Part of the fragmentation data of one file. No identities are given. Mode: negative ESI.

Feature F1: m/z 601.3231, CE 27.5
peak	ProductMz	intensity
1	87.0075	999
2	88.0027	101
3	277.2171	45

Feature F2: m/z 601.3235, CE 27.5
peak	ProductMz	intensity
1	87.0075	999
2	88.0028	144

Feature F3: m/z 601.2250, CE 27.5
peak	ProductMz	intensity
1	125.0233	999
2	371.0980	517
3	229.1188	199
4	209.0450	160
5	149.0235	137
6	167.0341	129
7	211.1074	116
8	233.0447	64
9	83.0126	58
10	372.1015	50
11	57.0331	41
12	126.0265	37
13	166.0865	35

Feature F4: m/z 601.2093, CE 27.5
peak	ProductMz	intensity
1	259.0933	999
2	144.0292	248
3	241.0825	186
4	72.0077	177
5	96.0443	98
6	70.0285	87
7	98.0235	81
8	150.0553	62
9	167.0815	59
10	260.0962	47
11	143.0452	46
12	96.9685	44
13	138.0549	43
14	72.9917	42

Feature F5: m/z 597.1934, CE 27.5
peak	ProductMz	intensity
1	191.0553	999
2	353.0870	121
3	243.0982	61
4	144.0294	55
5	85.0284	48
6	173.0449	35
7	192.0588	34

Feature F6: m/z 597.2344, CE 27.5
peak	ProductMz	intensity
1	209.0812	999
2	59.0125	611
3	149.0597	412
4	283.0612	180
5	313.0702	103
6	269.0464	101
7	71.0124	87
8	96.9586	77
9	165.0186	62
10	298.0478	62
11	511.1560	57
12	268.0363	50
13	83.0127	49
14	139.0390	48

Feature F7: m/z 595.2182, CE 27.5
peak	ProductMz	intensity
1	209.0813	999
2	149.0598	486
3	59.0125	380
4	385.1294	74
5	179.0343	53
6	194.0578	52
7	210.0846	52
8	161.0235	42
9	175.0394	33

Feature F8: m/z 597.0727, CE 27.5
peak	ProductMz	intensity
1	59.0125	999
2	174.0159	669
3	71.0126	559
4	465.2684	518
5	191.0549	472
6	331.0106	391
7	89.0233	286
8	96.9590	277
9	151.0026	277
10	181.0135	270
11	101.0230	263
12	139.0026	259
13	85.0282	251
14	73.0281	223

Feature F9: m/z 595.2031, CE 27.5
peak	ProductMz	intensity
1	523.2181	999
2	361.1655	701
3	59.0125	212
4	165.0548	188
5	71.0125	169
6	524.2218	140
7	101.0232	110
8	121.0283	90
9	362.1693	84
10	122.0363	79
11	346.1421	78
12	85.0282	73
13	89.0232	67
14	179.0699	55

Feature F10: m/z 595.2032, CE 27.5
peak	ProductMz	intensity
1	361.1654	999
2	165.0548	176
3	362.1688	115
4	121.0284	103
5	346.1422	81
6	122.0363	65
7	179.0705	56
8	147.0441	42
9	109.0284	40

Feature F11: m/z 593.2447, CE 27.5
peak	ProductMz	intensity
1	417.2127	999
2	59.0125	400
3	71.0125	220
4	375.2022	181
5	101.0232	151
6	73.0282	150
7	549.2538	133
8	195.1384	112
9	418.2164	107
10	89.0231	103
11	113.0233	77
12	357.1915	62
13	85.0282	58
14	213.1492	50

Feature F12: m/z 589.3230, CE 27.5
peak	ProductMz	intensity
1	341.2693	999
2	59.0125	248
3	189.0549	134
4	145.0647	120
5	342.2726	104
6	317.1025	70
7	71.0124	45
8	302.0817	38
9	101.0232	36
10	488.2310	34

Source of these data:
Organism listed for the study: Hemerocallis fulva
MS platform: Q Exactive
Project: Reference metabolome of Hemerocallis fulva, several tissues, redundant spectra removed
